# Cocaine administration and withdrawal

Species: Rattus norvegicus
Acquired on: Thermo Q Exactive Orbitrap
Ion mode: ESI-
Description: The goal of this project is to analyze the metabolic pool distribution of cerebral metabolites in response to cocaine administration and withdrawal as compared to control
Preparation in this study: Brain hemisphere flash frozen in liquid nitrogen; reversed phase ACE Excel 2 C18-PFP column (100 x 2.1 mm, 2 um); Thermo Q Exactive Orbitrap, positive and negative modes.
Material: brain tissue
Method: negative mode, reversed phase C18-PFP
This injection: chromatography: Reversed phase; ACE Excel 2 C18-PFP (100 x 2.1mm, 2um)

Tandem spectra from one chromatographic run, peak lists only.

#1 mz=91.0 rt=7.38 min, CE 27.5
strong (>30%): 90.9
medium (5-30%): 59.0 70.9
weak (<5%): 88.9

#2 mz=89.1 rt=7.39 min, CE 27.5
strong (>30%): 88.9
medium (5-30%): 88.0

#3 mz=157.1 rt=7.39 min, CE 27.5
strong (>30%): 157.0
weak (<5%): 95.0 96.1 101.0 108.9 111.3 113.1 114.0 126.1 127.9 138.1 139.0

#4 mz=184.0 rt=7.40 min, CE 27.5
strong (>30%): 89.0 139.0 165.0
medium (5-30%): 57.1 68.9 101.2 123.2 140.2 141.3 155.0 165.9 167.0
weak (<5%): 84.0 125.1

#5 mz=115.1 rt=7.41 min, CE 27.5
strong (>30%): 115.0
weak (<5%): 71.0 97.3

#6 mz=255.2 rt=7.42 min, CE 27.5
strong (>30%): 237.0
medium (5-30%): 179.9 192.1 211.1 236.4 245.8 246.9 255.5
weak (<5%): 134.9 193.0 194.1 234.1 238.0 238.8

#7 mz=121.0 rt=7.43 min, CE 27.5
strong (>30%): 120.9
weak (<5%): 77.0 93.1 101.0

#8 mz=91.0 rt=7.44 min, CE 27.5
strong (>30%): 90.9
medium (5-30%): 58.9 70.9
weak (<5%): 89.0

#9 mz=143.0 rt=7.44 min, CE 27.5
strong (>30%): 142.9
medium (5-30%): 99.0
weak (<5%): 71.1 98.3 101.9 112.9 114.0 114.8 124.9

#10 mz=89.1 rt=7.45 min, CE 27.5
strong (>30%): 88.9
medium (5-30%): 87.8

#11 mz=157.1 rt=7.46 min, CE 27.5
strong (>30%): 157.1
medium (5-30%): 113.0
weak (<5%): 74.9 95.0 99.0 100.9 114.0 120.1 128.1 129.1 137.9 139.0 140.3 141.0

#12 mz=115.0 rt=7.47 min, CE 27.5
strong (>30%): 115.0
weak (<5%): 71.1 96.8
